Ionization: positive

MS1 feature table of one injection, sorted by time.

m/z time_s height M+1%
550.545 1013 5.0e1 -
659.622 1013 4.3e1 -
406.337 1013 3.7e1 -
611.642 1013 2.2e1 -
136.024 1013 1.1e1 -
554.570 1013 5.9e1 -
593.584 1013 5.3e1 -
507.468 1013 2.4e1 -
355.286 1013 2.0e1 -
540.434 1013 1.2e1 -
149.934 1013 1.0e1 -
646.632 1014 6.1e1 -
603.570 1014 4.4e1 -
710.728 1014 1.6e1 -
279.161 1014 1.2e1 -
630.597 1014 5.3e1 -
579.571 1014 5.2e1 -
514.543 1014 2.0e1 -
563.538 1015 4.1e1 -
656.613 1015 4.1e1 -
665.673 1015 3.6e1 -
487.388 1015 2.9e1 -
533.488 1015 2.6e1 -
528.447 1015 2.5e1 -
473.344 1015 1.9e1 -
171.152 1015 1.5e1 -
750.543 1015 3.3e1 -
482.443 1015 2.4e1 -
103.962 1015 1.9e1 -
261.137 1015 1.9e1 -
102.088 1015 1.8e1 -
499.397 1015 1.2e1 -
524.520 1016 5.7e1 -
512.522 1016 3.7e1 -
734.734 1016 2.7e1 -
598.533 1016 2.5e1 -
102.095 1016 1.6e1 -
674.650 1016 6.0e1 -
550.534 1016 5.8e1 -
664.678 1016 5.7e1 -
605.584 1016 5.7e1 -
645.615 1016 4.3e1 -
539.542 1016 4.2e1 -
574.546 1016 4.0e1 -
575.540 1016 3.9e1 -
663.487 1016 3.3e1 -
716.699 1016 3.3e1 -
705.687 1016 2.9e1 -
583.623 1016 2.7e1 -
685.446 1016 1.7e1 -
619.602 1017 5.1e1 -
551.526 1017 3.9e1 -
313.244 1017 2.9e1 -
544.494 1017 2.6e1 -
570.474 1017 2.6e1 -
702.558 1017 2.1e1 -
455.376 1017 1.1e1 -
601.546 1017 5.3e1 -
617.569 1017 4.5e1 -
581.581 1017 4.0e1 -
671.631 1017 3.8e1 -
445.325 1017 3.4e1 -
559.495 1017 2.9e1 -
704.577 1017 1.7e1 -
624.637 1018 5.9e1 -
182.195 1018 5.0e1 -
565.551 1018 5.0e1 -
668.631 1018 3.3e1 -
385.288 1018 3.2e1 -
429.324 1018 2.5e1 -
559.507 1018 2.3e1 -
410.376 1018 1.0e1 -
548.526 1018 4.4e1 -
401.295 1018 4.2e1 -
534.511 1018 4.1e1 -
547.498 1018 3.7e1 -
685.644 1018 2.3e1 -
495.478 1018 1.6e1 -
509.490 1019 2.0e1 -
149.027 1019 2.1e1 -
540.554 1020 4.2e1 -
558.504 1020 3.2e1 -
491.428 1020 1.4e1 -
273.172 1020 2.5e1 -
468.381 1020 1.6e1 -
549.515 1021 4.2e1 -
229.203 1021 2.5e1 -
103.960 1021 2.3e1 -
575.425 1021 2.1e1 -
544.481 1021 1.7e1 -
616.582 1021 6.0e1 -
565.560 1021 5.6e1 -
401.304 1021 5.1e1 -
642.592 1021 5.1e1 -
623.636 1021 4.6e1 -
407.331 1021 3.8e1 -
682.640 1021 3.6e1 -
341.272 1021 2.7e1 -
677.469 1021 1.9e1 -
688.681 1022 5.2e1 -
